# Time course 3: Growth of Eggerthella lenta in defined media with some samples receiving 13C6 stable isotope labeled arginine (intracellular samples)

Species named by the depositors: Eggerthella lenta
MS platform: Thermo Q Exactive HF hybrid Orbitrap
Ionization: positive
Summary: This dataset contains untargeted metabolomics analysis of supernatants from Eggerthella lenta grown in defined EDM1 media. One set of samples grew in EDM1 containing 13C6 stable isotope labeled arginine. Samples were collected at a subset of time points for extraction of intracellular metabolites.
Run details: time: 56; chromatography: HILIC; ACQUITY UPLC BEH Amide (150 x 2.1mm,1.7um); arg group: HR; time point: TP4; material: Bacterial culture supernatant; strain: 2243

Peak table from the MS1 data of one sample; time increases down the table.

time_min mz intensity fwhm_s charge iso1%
8.19 214.129 7.7e4 9 - -
8.19 585.080 5.0e4 4 - -
8.19 115.087 6.4e5 17 - -
8.19 180.125 6.0e5 3 - -
8.19 87.092 5.0e5 7 - -
8.19 84.045 4.8e5 3 1 5
8.19 304.036 4.5e5 3 1 15
8.19 121.063 3.4e5 3 - -
8.19 412.102 2.7e5 4 1 17
8.19 112.087 2.4e5 5 - -
8.19 411.094 2.3e5 3 - -
8.19 192.138 1.9e5 82 - -
8.19 175.108 1.6e5 4 - -
8.19 228.197 1.4e5 53 - -
8.19 433.076 1.3e5 4 - -
8.19 111.092 1.3e5 51 - -
8.19 97.969 1.2e5 28 - -
8.19 120.436 1.1e5 2 - -
8.19 98.060 9.8e4 4 - -
8.19 119.697 9.4e4 5 - -
8.19 196.100 6.9e4 2 - -
8.19 103.052 6.3e4 3 - -
8.19 95.060 6.2e4 5 - -
8.19 233.122 5.9e4 33 - -
8.19 148.112 5.6e4 6 - -
8.19 391.021 5.6e4 5 - -
8.19 182.123 5.5e4 6 - -
8.19 217.119 5.5e4 2 - -
8.19 214.211 4.6e4 11 - -
8.19 215.036 4.5e4 19 - -
8.19 196.190 4.3e4 5 - -
8.21 60.045 3.3e5 14 - -
8.21 293.044 2.6e5 5 - -
8.21 434.084 2.4e5 5 1 28
8.21 121.088 1.7e5 7 - -
8.21 333.149 1.6e5 3 - -
8.21 249.017 1.6e5 5 - -
8.21 183.108 1.5e5 7 - -
8.21 182.082 1.1e5 6 - -
8.21 456.066 9.8e4 5 - -
8.21 202.107 7.8e4 4 - -
8.21 419.316 7.6e4 65 - -
8.21 132.066 7.0e4 11 - -
8.21 196.118 6.1e4 6 - -
8.21 305.070 6.1e4 8 - -
8.21 78.042 5.8e4 8 - -
8.21 98.097 5.5e4 52 - -
8.21 204.086 5.2e4 6 - -
8.21 136.022 5.2e4 61 - -
8.21 159.027 4.7e4 6 - -
8.21 228.232 4.7e4 17 - -
8.21 304.958 4.3e4 8 - -
8.21 209.134 2.6e5 3 - -
8.21 214.112 2.5e5 7 - -
8.21 205.089 1.7e5 8 - -
8.21 315.025 1.6e5 6 - -
8.21 210.138 1.1e5 3 - -
8.21 204.991 1.1e5 6 - -
8.21 138.114 1.0e5 5 - -
8.21 156.077 6.1e4 6 - -
8.21 607.060 5.2e4 3 - -
8.21 116.107 5.2e4 31 - -
8.21 214.204 4.9e4 16 - -
8.21 134.081 4.4e4 6 - -
8.22 173.092 1.7e5 3 - -
8.22 106.086 1.2e5 56 - -
8.22 214.119 9.9e4 13 - -
8.22 196.222 4.7e4 16 - -
8.23 164.030 4.4e5 9 - -
8.23 214.149 2.7e5 4 - -
8.23 122.081 2.5e5 8 - -
8.23 88.076 2.1e5 7 - -
8.23 181.139 1.6e5 6 - -
8.23 92.037 1.4e5 31 - -
8.23 203.114 1.2e5 4 - -
8.23 175.119 1.1e5 6 - -
8.23 125.071 9.9e4 63 - -
8.23 197.168 8.5e4 11 - -
8.23 184.072 8.2e4 4 - -
8.24 158.118 6.1e5 109 - -
8.24 129.066 1.6e5 3 - -
8.24 200.164 6.1e4 11 - -
8.24 139.050 6.0e4 19 - -
8.24 91.054 5.9e4 6 - -
8.24 130.069 4.9e4 3 - -
8.24 216.073 4.8e4 3 - -
8.24 155.118 4.7e4 25 - -
8.24 220.171 4.6e4 40 - -
8.24 147.077 4.6e4 3 - -
8.25 238.124 5.7e5 8 - -
8.25 114.092 3.3e5 44 - -
8.25 100.112 1.6e5 20 - -
8.25 219.991 1.4e5 8 - -
8.25 233.107 7.5e4 7 - -
8.27 161.092 2.4e5 3 - -
8.27 162.096 1.7e5 3 - -
8.27 148.043 5.8e4 4 - -
8.28 77.039 6.7e5 8 - -
8.28 216.081 1.0e5 3 - -
8.28 263.955 4.6e4 9 - -
